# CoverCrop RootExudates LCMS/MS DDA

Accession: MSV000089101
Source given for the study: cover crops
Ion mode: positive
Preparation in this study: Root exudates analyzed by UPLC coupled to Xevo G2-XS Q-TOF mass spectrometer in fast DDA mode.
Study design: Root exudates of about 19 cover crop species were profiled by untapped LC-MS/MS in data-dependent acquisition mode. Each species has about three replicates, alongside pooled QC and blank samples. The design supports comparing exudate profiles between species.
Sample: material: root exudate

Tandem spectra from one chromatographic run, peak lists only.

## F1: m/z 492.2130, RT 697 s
(165.0878, 5)
(185.1324, 5)
(207.1143, 6)
(224.9448, 29)
(229.1757, 4)
(393.2517, 5)
(410.4482, 4)
(413.8696, 5)
(432.3543, 5)
(448.2485, 100)
(448.2633, 32)
(449.2542, 16)
(474.3566, 4)
(475.3928, 4)

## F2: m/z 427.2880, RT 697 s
(80.9457, 20)
(83.0878, 42)
(121.0755, 21)
(136.1186, 34)
(177.1329, 25)
(209.1233, 21)
(239.1041, 37)
(240.2287, 38)
(335.1441, 29)
(341.1142, 38)
(341.3391, 23)
(346.1647, 29)
(383.2211, 23)
(387.2831, 100)

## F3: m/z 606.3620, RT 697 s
(117.0917, 66)
(217.1109, 46)
(224.1117, 57)
(247.0668, 54)
(335.2997, 88)
(337.1848, 83)
(352.2610, 54)
(361.2415, 100)
(367.7596, 49)
(414.1986, 43)
(444.3783, 40)
(535.3719, 60)
(589.4990, 43)
(606.3630, 57)

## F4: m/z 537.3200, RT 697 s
(109.0757, 14)
(127.1205, 17)
(177.1675, 12)
(196.1758, 24)
(211.0901, 54)
(211.1031, 27)
(227.1253, 13)
(308.2722, 12)
(327.2561, 39)
(349.2318, 35)
(371.2492, 19)
(393.2180, 100)
(393.2315, 60)
(477.3670, 12)

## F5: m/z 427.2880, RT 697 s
(96.0970, 39)
(131.0908, 37)
(142.9433, 100)
(193.1803, 39)
(279.1584, 40)
(282.1540, 40)
(300.2649, 61)
(307.1487, 42)
(337.1223, 60)
(386.3316, 39)
(399.1534, 46)
(409.1712, 95)
(409.2654, 49)
(410.2233, 39)

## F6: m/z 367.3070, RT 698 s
(105.0692, 41)
(109.1040, 26)
(123.1144, 21)
(135.1148, 26)
(145.1151, 44)
(159.1170, 100)
(172.1265, 34)
(173.1357, 47)
(199.1485, 23)
(205.1311, 25)
(207.1341, 22)
(255.2134, 20)
(293.1465, 26)
(308.1620, 26)

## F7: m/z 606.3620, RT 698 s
(101.1016, 48)
(117.0925, 66)
(305.1285, 41)
(319.3057, 43)
(358.3019, 43)
(393.9882, 64)
(407.2714, 100)
(415.0414, 44)
(468.2986, 62)
(472.2055, 66)
(493.2445, 66)
(519.2567, 66)
(525.2328, 64)
(544.4080, 75)

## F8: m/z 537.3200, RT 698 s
(127.1121, 8)
(149.0937, 11)
(211.0995, 51)
(227.1299, 18)
(309.2729, 7)
(327.2499, 14)
(327.2738, 7)
(328.2638, 10)
(349.2350, 11)
(371.2399, 9)
(393.2282, 100)
(394.2417, 14)
(414.8099, 18)
(417.1669, 14)

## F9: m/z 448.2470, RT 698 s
(83.0903, 11)
(100.0372, 7)
(137.0980, 7)
(195.1410, 9)
(252.2059, 7)
(266.2861, 7)
(268.2957, 13)
(268.3049, 12)
(280.2243, 6)
(350.3049, 100)
(351.3023, 15)
(369.3286, 10)
(407.2350, 13)
(448.2500, 25)

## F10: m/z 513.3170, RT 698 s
(87.0287, 8)
(154.0848, 7)
(186.9142, 7)
(205.1210, 9)
(228.1081, 9)
(250.1842, 9)
(397.1743, 8)
(427.3187, 19)
(429.2736, 10)
(470.2288, 100)
(472.2338, 9)
(473.2918, 12)
(473.3170, 14)
(489.3661, 12)

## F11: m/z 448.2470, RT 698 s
(100.0386, 20)
(215.1803, 14)
(220.1664, 6)
(252.1917, 7)
(252.2059, 6)
(268.2942, 7)
(268.3082, 55)
(350.3075, 100)
(351.3110, 29)
(369.3135, 7)
(407.2237, 6)
(407.2599, 7)
(429.3939, 11)
(448.2534, 21)

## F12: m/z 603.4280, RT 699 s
(139.0862, 58)
(157.1070, 42)
(163.0920, 37)
(186.0318, 100)
(248.0760, 43)
(391.3188, 46)
(411.0602, 39)
(505.4005, 48)
(519.3094, 91)
(522.6671, 60)
(556.3484, 56)
(557.3806, 70)
(562.3444, 80)
(568.3148, 43)

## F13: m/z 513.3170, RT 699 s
(335.3040, 13)
(358.7957, 10)
(371.7357, 35)
(414.3618, 17)
(470.2322, 100)
(471.2493, 11)
(472.3622, 9)
(473.1926, 9)
(482.8569, 10)
(488.9560, 10)
(495.3102, 10)
(495.3291, 13)
(498.9550, 9)
(513.3188, 29)

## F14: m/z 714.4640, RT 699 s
(116.0828, 54)
(492.2421, 100)
(523.4636, 77)
(526.8771, 50)
(574.4973, 70)
(591.3049, 45)
(595.3796, 93)
(616.4258, 70)
(617.4391, 59)
(630.1192, 41)
(642.3746, 43)
(674.4556, 41)
(679.4565, 52)
(706.8068, 45)

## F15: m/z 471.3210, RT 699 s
(169.0996, 51)
(177.0572, 43)
(271.1559, 45)
(271.2596, 61)
(283.2655, 57)
(290.9470, 71)
(300.2156, 100)
(385.2604, 61)
(413.2183, 47)
(425.0323, 94)
(430.2527, 53)
(441.8799, 73)
(447.8818, 55)
(453.3611, 71)

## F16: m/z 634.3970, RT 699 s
(59.0559, 23)
(117.0920, 19)
(149.0847, 26)
(164.9261, 21)
(179.0688, 19)
(279.1998, 20)
(283.2594, 28)
(301.0868, 34)
(309.2284, 21)
(335.2041, 19)
(432.7747, 30)
(575.4071, 28)
(598.9142, 32)
(634.3892, 100)

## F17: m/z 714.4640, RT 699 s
(175.1286, 6)
(311.2950, 5)
(327.1773, 6)
(358.1036, 7)
(379.2129, 7)
(393.2995, 6)
(398.7596, 7)
(433.2603, 9)
(485.1786, 7)
(516.2432, 10)
(573.4747, 9)
(573.5065, 8)
(667.6497, 5)
(714.4606, 100)

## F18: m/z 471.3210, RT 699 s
(140.0762, 34)
(157.0894, 42)
(190.8594, 32)
(234.0778, 38)
(266.8799, 37)
(304.3084, 62)
(372.1764, 58)
(373.1252, 32)
(395.2233, 72)
(397.2289, 43)
(429.3434, 34)
(431.1851, 35)
(431.2588, 100)
(436.3596, 34)

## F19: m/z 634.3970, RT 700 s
(153.0934, 27)
(175.1311, 30)
(175.1438, 21)
(178.1178, 16)
(315.0885, 23)
(317.9689, 16)
(383.0239, 16)
(487.0160, 20)
(493.3352, 39)
(507.2910, 31)
(560.3610, 19)
(605.8635, 15)
(616.3330, 15)
(634.3973, 100)

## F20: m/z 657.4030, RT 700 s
(123.0776, 44)
(167.0993, 54)
(291.1775, 54)
(291.1961, 62)
(310.8355, 44)
(439.1624, 48)
(457.3565, 46)
(459.2840, 52)
(464.8638, 58)
(514.1954, 50)
(529.4178, 100)
(573.1772, 46)
(615.3253, 52)
(625.3775, 50)

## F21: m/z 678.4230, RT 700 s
(124.8329, 11)
(133.0931, 17)
(226.1930, 12)
(401.2326, 14)
(445.2141, 12)
(471.4005, 22)
(495.2964, 17)
(533.3654, 12)
(556.2385, 11)
(561.3406, 13)
(627.0467, 37)
(642.4105, 14)
(649.4300, 44)
(678.4161, 100)

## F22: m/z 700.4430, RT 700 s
(219.1710, 12)
(329.7282, 25)
(341.1425, 18)
(395.8369, 11)
(423.0590, 11)
(546.3118, 14)
(572.1912, 17)
(588.4072, 14)
(641.3954, 12)
(654.3702, 13)
(655.3763, 11)
(682.3898, 11)
(683.3969, 11)
(700.4429, 100)

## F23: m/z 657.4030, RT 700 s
(140.1123, 92)
(184.0689, 55)
(239.1554, 38)
(302.2405, 37)
(308.1445, 54)
(335.2056, 38)
(403.0896, 43)
(411.2864, 40)
(527.2040, 49)
(531.3415, 40)
(541.2886, 43)
(559.8952, 38)
(598.4359, 100)
(599.4189, 60)

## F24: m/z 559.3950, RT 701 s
(140.1103, 53)
(193.0959, 85)
(225.0891, 57)
(302.0656, 58)
(304.1211, 100)
(315.1865, 64)
(360.2191, 72)
(381.0562, 64)
(431.0307, 49)
(478.4232, 53)
(487.3316, 62)
(502.2166, 62)
(525.3555, 94)
(541.4064, 68)

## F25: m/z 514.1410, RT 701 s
(244.0681, 9)
(255.1544, 9)
(261.2119, 13)
(331.1579, 8)
(371.0730, 8)
(413.8282, 12)
(432.4360, 10)
(438.2922, 7)
(439.3210, 8)
(469.9182, 7)
(470.1925, 14)
(470.2318, 100)
(471.2388, 17)
(474.3211, 9)

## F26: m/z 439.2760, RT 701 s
(129.0898, 65)
(157.1639, 73)
(162.0354, 100)
(172.0766, 71)
(196.0002, 62)
(221.0109, 94)
(246.1905, 100)
(282.8891, 71)
(283.8480, 82)
(297.0619, 85)
(331.1951, 62)
(385.3527, 62)
(393.2112, 68)
(399.3031, 71)

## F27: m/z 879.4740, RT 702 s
(539.0387, 1)
(580.8285, 1)
(632.4171, 1)
(704.2497, 1)
(768.4843, 1)
(782.4728, 1)
(790.4618, 1)
(795.2986, 1)
(797.9583, 1)
(813.4088, 1)
(826.8430, 1)
(833.4534, 1)
(862.6156, 1)
(879.4750, 100)

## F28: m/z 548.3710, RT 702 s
(139.9171, 9)
(176.1679, 13)
(264.1602, 9)
(322.2336, 7)
(393.3014, 7)
(429.3560, 7)
(466.9662, 11)
(495.3596, 10)
(502.4298, 7)
(508.2880, 6)
(508.4236, 8)
(509.3621, 8)
(524.3282, 8)
(548.3790, 100)

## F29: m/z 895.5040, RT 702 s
(189.1529, 4)
(203.0841, 2)
(363.2228, 2)
(435.3617, 2)
(450.1800, 2)
(493.2387, 3)
(520.2814, 3)
(599.3921, 3)
(662.3518, 3)
(852.4091, 2)
(855.4031, 2)
(860.5217, 2)
(892.9274, 2)
(895.5027, 100)

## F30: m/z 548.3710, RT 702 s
(123.0420, 56)
(138.0488, 39)
(203.0696, 39)
(347.1522, 46)
(378.2687, 44)
(388.7703, 56)
(401.3485, 44)
(406.0691, 39)
(456.4135, 41)
(465.7640, 100)
(487.3917, 59)
(487.4120, 64)
(531.4045, 46)
(531.4637, 64)
